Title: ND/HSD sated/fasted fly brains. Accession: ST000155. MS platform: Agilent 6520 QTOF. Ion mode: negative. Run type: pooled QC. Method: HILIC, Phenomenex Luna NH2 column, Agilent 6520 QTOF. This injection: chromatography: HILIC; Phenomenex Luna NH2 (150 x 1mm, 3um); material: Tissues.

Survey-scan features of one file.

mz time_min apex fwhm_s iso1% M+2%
177.037 0.27 7.5e2 14 - -
691.975 0.28 1.8e3 4 - -
1031.979 0.28 1.3e3 12 - -
261.057 0.28 8.3e2 11 - -
337.898 0.43 1.1e3 79 - -
150.935 0.45 8.2e2 16 - -
283.265 0.47 1.4e3 48 - -
210.926 0.48 2.1e3 7 - -
285.046 0.50 8.6e2 27 - -
199.171 0.55 8.4e2 34 - -
254.905 0.68 8.6e2 75 - -
210.927 0.72 2.1e3 9 - -
121.030 0.72 8.5e2 8 - -
134.974 0.72 7.5e2 13 - -
247.047 0.75 1.4e3 11 - -
235.182 0.75 7.4e2 18 - -
234.923 0.80 1.3e3 42 - -
691.973 0.87 7.8e2 15 - -
120.039 0.87 7.8e2 16 - -
208.068 0.88 1.3e3 12 - -
1015.980 0.92 8.8e2 7 - -
274.880 0.93 7.6e2 14 - -
233.923 0.95 1.6e3 50 - -
156.947 0.95 1.5e3 80 - -
358.877 0.95 9.3e2 18 - -
129.092 0.95 7.9e2 47 - -
247.050 0.97 1.4e3 14 - -
177.040 0.97 8.3e2 49 - -
233.044 0.98 1.5e3 48 - -
212.914 1.00 7.9e2 20 - -
193.053 1.02 1.3e3 84 - -
335.902 1.02 9.4e2 17 - -
214.912 1.02 8.6e2 45 - -
234.922 1.07 1.3e3 57 - -
176.981 1.07 8.3e2 35 - -
176.930 1.07 7.3e2 5 - -
235.182 1.08 8.2e2 32 - -
352.855 1.10 8.4e2 25 - -
138.941 1.12 9.2e2 37 - -
176.928 1.17 1.1e3 3 - -
1030.006 1.17 9.1e2 19 - -
150.936 1.17 8.6e2 33 - -
214.917 1.18 8.1e2 8 - -
983.989 1.18 8.0e2 8 - -
283.263 1.20 1.3e3 15 - -
192.903 1.22 1.3e3 59 - -
138.941 1.22 8.1e2 37 - -
270.878 1.23 1.3e3 7 - -
435.083 1.23 7.5e2 21 - -
176.984 1.28 7.9e2 13 - -
114.926 1.30 8.7e2 53 - -
156.950 1.32 1.3e3 12 - -
261.060 1.33 8.2e2 26 - -
176.045 1.40 2.0e3 76 - -
177.038 1.40 9.0e2 18 - -
210.926 1.42 2.7e3 39 - -
335.901 1.50 9.6e2 10 - -
358.879 1.50 7.4e2 31 - -
270.880 1.52 1.2e3 19 - -
1030.013 1.52 9.7e2 66 - -
285.044 1.52 9.6e2 8 - -
1042.038 1.52 9.3e2 6 - -
138.938 1.52 7.3e2 6 - -
285.046 1.53 9.7e2 50 - -
283.265 1.57 1.8e3 20 - -
233.046 1.57 1.5e3 33 - -
490.411 1.57 8.6e2 16 - -
637.586 1.58 9.3e2 8 62 -
609.557 1.60 1.2e3 8 - -
193.056 1.60 9.9e2 10 - -
1015.985 1.62 1.2e3 27 - -
120.037 1.62 9.4e2 36 - -
459.326 1.62 8.0e2 12 - -
186.973 1.62 7.9e2 51 - -
698.407 1.63 2.7e3 8 - -
431.138 1.63 1.9e3 9 - -
227.201 1.63 1.6e3 16 - -
679.316 1.63 1.3e3 12 49 -
699.423 1.63 1.3e3 5 - -
406.318 1.63 8.8e2 10 - -
529.462 1.63 8.2e2 7 - -
679.548 1.63 7.8e2 7 - -
597.519 1.65 2.2e3 9 - -
235.180 1.65 1.8e3 10 - -
568.498 1.65 1.0e3 10 - -
714.411 1.65 1.0e3 7 - -
256.235 1.65 9.6e2 12 - -
596.333 1.67 2.1e3 9 30 -
396.347 1.67 1.6e3 10 - -
524.278 1.67 1.4e3 6 28 -
165.039 1.67 1.3e3 10 - -
585.340 1.67 1.2e3 9 - -
567.532 1.67 1.1e3 5 - -
508.475 1.68 2.0e3 9 - -
653.302 1.68 1.7e3 12 39 -
239.059 1.68 1.4e3 11 - -
199.169 1.68 1.0e3 24 - -
562.514 1.68 9.4e2 9 - -
580.528 1.68 9.1e2 6 - -
310.308 1.68 8.7e2 7 - -
958.972 1.68 8.5e2 11 - -
568.506 1.68 8.4e2 7 - -
253.217 1.70 2.6e3 10 - -
308.295 1.70 2.5e3 7 29 -
242.177 1.70 2.1e3 10 22 -
598.507 1.70 2.1e3 13 - -
629.556 1.70 2.0e3 13 54 -
508.478 1.70 1.5e3 7 - -
534.489 1.70 1.3e3 7 - -
507.487 1.70 1.1e3 6 - -
590.496 1.70 9.6e2 9 - -
554.509 1.70 7.3e2 7 - -
361.201 1.70 7.3e2 5 - -
417.320 1.72 2.7e3 11 41 -
544.451 1.72 2.2e3 9 46 64
350.306 1.72 2.2e3 6 - -
242.175 1.72 2.1e3 12 22 -
391.257 1.72 1.8e3 7 - -
152.930 1.72 1.7e3 8 - -
428.340 1.72 1.7e3 10 - -
404.306 1.72 1.7e3 5 - -
393.270 1.72 1.6e3 6 - -
277.222 1.72 1.2e3 5 - -
543.459 1.72 1.2e3 9 - -
313.077 1.72 1.1e3 8 - -
352.322 1.72 9.5e2 11 - -
411.277 1.73 1.9e3 4 - -
379.224 1.73 1.7e3 7 - -
316.240 1.73 1.4e3 3 - -
363.230 1.73 1.4e3 5 - -
338.270 1.73 1.1e3 12 - -
428.346 1.73 1.0e3 12 - -
669.163 1.73 1.0e3 7 - -
392.255 1.73 8.6e2 5 - -
321.215 1.73 7.3e2 8 - -
389.275 1.75 2.5e3 7 30 -
330.219 1.75 2.3e3 5 - -
414.292 1.75 1.3e3 10 - -
806.573 1.75 1.0e3 36 - -
412.341 1.75 9.6e2 10 - -
350.236 1.75 9.1e2 8 - -
769.540 1.75 8.3e2 8 - -
210.989 1.75 7.4e2 10 - -
659.474 1.77 1.8e3 6 - -
370.262 1.77 1.8e3 15 - -
348.230 1.77 1.6e3 7 - -
704.460 1.77 1.5e3 13 67 -
828.571 1.77 1.2e3 6 51 -
210.913 1.77 1.2e3 6 - -
423.147 1.77 1.1e3 4 - -
401.268 1.77 1.1e3 6 - -
700.495 1.77 1.0e3 8 - -
346.218 1.77 9.9e2 9 - -
675.472 1.77 9.9e2 7 - -
802.573 1.77 9.4e2 7 - -
657.462 1.77 9.2e2 7 - -
364.222 1.77 8.7e2 12 - -
645.117 1.77 8.6e2 11 - -
770.568 1.77 8.6e2 34 - -
352.247 1.77 8.1e2 11 - -
422.152 1.77 7.9e2 6 - -
355.169 1.77 7.6e2 5 - -
701.503 1.77 7.4e2 12 - -
661.479 1.77 7.4e2 5 - -
674.483 1.77 7.3e2 4 - -
310.239 1.78 2.3e3 16 - -
764.533 1.78 1.9e3 28 - -
804.575 1.78 1.5e3 34 - -
756.549 1.78 1.2e3 7 48 -
721.480 1.78 1.1e3 36 - -
802.558 1.78 9.8e2 12 - -
782.558 1.78 8.9e2 18 - -
706.469 1.78 8.4e2 9 - -
766.526 1.80 1.8e3 25 54 -
812.541 1.80 1.6e3 6 41 -
762.534 1.80 1.2e3 13 - -
693.450 1.80 1.1e3 16 43 -
691.974 1.82 2.5e3 5 - -
578.343 1.82 1.8e3 7 49 -
582.344 1.82 1.6e3 8 - -
554.330 1.82 1.5e3 5 - -
719.463 1.82 1.2e3 5 - -
552.333 1.82 1.2e3 4 - -
1031.978 1.82 9.1e2 8 - -
724.500 1.82 8.4e2 10 - -
556.326 1.83 1.5e3 5 - -
156.951 1.83 1.0e3 15 - -
852.538 1.85 1.1e3 34 - -
674.265 1.85 8.4e2 12 - -
94.980 1.85 7.4e2 53 - -
253.038 1.86 2.5e3 12 - -
698.491 1.86 1.6e3 11 - -
311.082 1.86 1.6e3 25 - -
150.936 1.86 1.5e3 6 - -
724.504 1.86 1.1e3 32 - -
330.225 1.86 8.4e2 6 - -
878.557 1.86 8.2e2 32 - -
702.538 1.88 2.5e3 8 37 -
657.490 1.88 1.5e3 12 54 -
389.286 1.88 1.4e3 8 - -
686.482 1.88 1.4e3 6 - -
176.983 1.88 1.3e3 24 - -
685.522 1.88 1.2e3 8 - -
277.222 1.88 9.1e2 6 - -
423.142 1.88 8.0e2 6 - -
689.551 1.90 2.1e3 16 - -
679.316 1.90 1.5e3 11 40 -
700.514 1.90 1.5e3 5 - -
631.487 1.90 1.3e3 4 - -
720.486 1.90 1.0e3 6 - -
188.939 1.90 9.1e2 17 - -
422.147 1.90 7.7e2 7 - -
431.143 1.91 1.6e3 25 - -
141.016 1.93 1.9e3 26 - -
338.272 1.93 8.4e2 4 - -
595.540 1.95 2.8e3 25 - -
596.335 1.95 1.2e3 28 - -
654.585 1.95 8.8e2 10 - -
315.264 1.95 7.4e2 9 - -
731.557 1.97 1.0e3 10 - -
247.050 1.97 8.1e2 5 - -
459.326 1.97 7.8e2 9 - -
308.223 1.98 1.6e3 18 - -
396.346 1.98 1.6e3 26 - -
328.252 1.98 8.2e2 10 - -
122.967 2.00 1.0e3 33 - -
734.400 2.00 9.3e2 17 - -
284.271 2.00 8.8e2 9 - -
268.979 2.00 7.3e2 9 - -
165.036 2.02 1.2e3 22 - -
386.253 2.02 8.4e2 36 - -
360.193 2.02 7.7e2 14 - -
358.293 2.02 7.2e2 10 - -
626.557 2.03 2.5e3 29 - -
227.202 2.03 2.1e3 30 - -
652.600 2.03 1.8e3 27 - -
447.133 2.03 1.3e3 16 - -
508.479 2.03 1.3e3 22 - -
507.487 2.03 9.7e2 20 - -
315.270 2.03 8.0e2 17 - -
267.052 2.03 7.4e2 18 - -
424.330 2.05 2.2e3 33 26 -
575.491 2.05 1.8e3 28 49 -
277.225 2.05 1.8e3 8 - -
698.480 2.05 1.6e3 9 - -
673.473 2.05 1.4e3 25 - -
795.567 2.05 1.3e3 14 51 -
413.198 2.05 9.0e2 13 - -
609.553 2.05 7.3e2 16 - -
651.603 2.07 2.5e3 30 - -
370.260 2.07 1.9e3 11 - -
156.948 2.07 1.2e3 37 - -
368.320 2.07 1.1e3 15 - -
404.292 2.07 7.6e2 11 - -
187.115 2.07 7.3e2 13 - -
544.454 2.08 2.0e3 20 - -
508.475 2.08 1.6e3 22 - -
239.061 2.08 1.5e3 19 - -
613.540 2.08 1.4e3 25 49 -
562.518 2.08 1.3e3 25 - -
543.461 2.08 1.2e3 26 - -
830.607 2.08 1.2e3 16 - -
784.577 2.08 9.6e2 32 - -
316.247 2.08 8.2e2 19 - -
60.018 2.08 7.6e2 28 - -
210.989 2.08 7.3e2 14 - -
581.342 2.10 1.8e3 28 54 -
281.120 2.10 1.5e3 19 - -
725.511 2.10 1.3e3 34 - -
585.511 2.10 1.3e3 23 - -
255.092 2.10 1.3e3 19 - -
138.941 2.10 1.2e3 31 - -
311.240 2.10 1.1e3 11 - -
854.556 2.10 1.0e3 36 - -
352.323 2.10 9.4e2 13 - -
754.556 2.10 9.4e2 29 - -
256.236 2.10 9.3e2 37 - -
577.562 2.10 9.2e2 16 - -
193.039 2.12 2.4e3 23 - -
374.289 2.12 2.1e3 38 - -
308.223 2.12 1.9e3 29 - -
604.524 2.12 1.8e3 22 - -
223.028 2.12 1.8e3 35 - -
411.268 2.12 1.8e3 4 - -
832.593 2.12 1.6e3 14 50 -
388.273 2.12 1.4e3 29 - -
723.493 2.12 1.4e3 38 - -
524.276 2.12 1.3e3 24 54 -
310.308 2.12 1.3e3 10 - -
534.489 2.12 1.2e3 15 - -
338.270 2.12 1.1e3 9 - -
549.537 2.12 1.1e3 19 - -
201.122 2.12 9.6e2 16 - -
176.979 2.12 9.2e2 17 - -
204.914 2.12 9.1e2 15 - -
297.050 2.12 9.1e2 31 - -
618.518 2.12 8.3e2 17 - -
586.512 2.12 8.0e2 8 - -
115.040 2.12 7.7e2 37 - -
391.216 2.13 1.9e3 5 - -
277.224 2.13 1.9e3 14 - -
698.454 2.13 1.8e3 17 - -
405.175 2.13 1.6e3 16 - -
834.579 2.13 1.3e3 7 46 -
546.457 2.13 1.3e3 31 - -
672.471 2.13 9.7e2 25 - -
427.355 2.13 9.5e2 19 - -
780.548 2.13 9.4e2 20 - -
616.513 2.13 9.3e2 27 - -
576.496 2.13 9.3e2 18 - -
786.559 2.13 8.7e2 12 - -
295.139 2.13 8.2e2 22 - -
859.584 2.13 7.6e2 12 - -
407.200 2.13 7.6e2 14 - -
158.126 2.13 7.3e2 25 - -
598.510 2.15 2.1e3 30 - -
253.038 2.15 2.1e3 26 - -
350.304 2.15 1.5e3 24 - -
447.195 2.15 1.5e3 18 - -
597.506 2.15 1.3e3 9 - -
782.567 2.15 1.3e3 29 - -
704.464 2.15 1.1e3 18 - -
363.226 2.15 1.0e3 28 - -
192.901 2.15 9.6e2 33 - -
759.570 2.15 9.1e2 17 - -
409.212 2.15 8.7e2 32 - -
291.215 2.15 7.8e2 13 - -
209.068 2.15 7.7e2 51 - -
349.233 2.15 7.6e2 9 - -
385.175 2.16 2.7e3 38 - -
324.233 2.16 1.8e3 28 - -
255.088 2.16 1.8e3 14 - -
711.306 2.16 1.8e3 29 45 -
199.165 2.16 1.7e3 25 - -
673.479 2.16 1.7e3 20 49 -
364.225 2.16 1.7e3 17 - -
695.449 2.16 1.6e3 11 - -
422.152 2.16 1.4e3 28 - -
302.282 2.16 1.4e3 29 - -
321.219 2.16 1.1e3 22 - -
316.242 2.16 1.1e3 7 - -
326.233 2.16 1.0e3 23 - -
545.461 2.16 1.0e3 10 - -
352.246 2.16 1.0e3 10 - -
702.526 2.16 9.6e2 8 - -
860.601 2.16 9.0e2 17 - -
364.356 2.16 8.7e2 20 - -
334.308 2.16 8.6e2 7 - -
529.461 2.16 8.4e2 27 - -
691.982 2.16 8.1e2 11 - -
176.928 2.16 7.7e2 18 - -
587.511 2.16 7.4e2 18 - -
697.481 2.18 2.4e3 19 - -
671.463 2.18 2.0e3 26 - -
756.559 2.18 1.6e3 23 - -
355.169 2.18 1.5e3 31 - -
812.544 2.18 1.4e3 28 67 -
449.173 2.18 1.2e3 18 - -
404.298 2.18 1.1e3 22 - -
413.202 2.18 1.1e3 18 - -
284.276 2.18 1.1e3 33 - -
223.078 2.18 1.0e3 32 - -
856.572 2.18 8.3e2 21 - -
337.214 2.18 7.6e2 25 - -
405.171 2.20 1.6e3 23 30 -
170.118 2.20 1.6e3 37 - -
313.253 2.20 1.2e3 8 - -
701.511 2.20 9.6e2 27 - -
365.236 2.20 8.3e2 11 - -
301.165 2.20 7.6e2 11 - -
758.568 2.21 1.7e3 24 42 -
165.040 2.21 9.4e2 24 - -
858.588 2.21 9.2e2 20 - -
618.516 2.21 8.5e2 13 - -
330.222 2.23 2.2e3 25 - -
423.147 2.23 1.9e3 32 - -
311.084 2.23 1.6e3 15 - -
310.303 2.23 1.4e3 19 - -
375.207 2.23 1.2e3 23 - -
362.213 2.23 1.2e3 15 - -
328.249 2.23 1.2e3 17 - -
590.496 2.23 1.1e3 9 - -
285.107 2.23 9.4e2 6 - -
449.180 2.23 9.2e2 17 - -
352.318 2.23 9.2e2 13 - -
299.261 2.23 8.7e2 20 - -
134.967 2.23 8.4e2 6 - -
290.212 2.25 2.4e3 32 - -
346.215 2.25 1.7e3 27 - -
269.035 2.25 1.5e3 34 - -
604.520 2.26 1.4e3 8 - -
309.297 2.26 1.2e3 24 - -
386.260 2.26 8.0e2 14 - -
321.215 2.26 8.0e2 9 - -
394.220 2.28 9.0e2 12 - -
265.109 2.30 2.1e3 26 - -
334.235 2.31 1.2e3 29 - -
279.119 2.31 1.2e3 31 - -
281.122 2.31 1.1e3 12 - -
211.046 2.33 1.4e3 43 - -
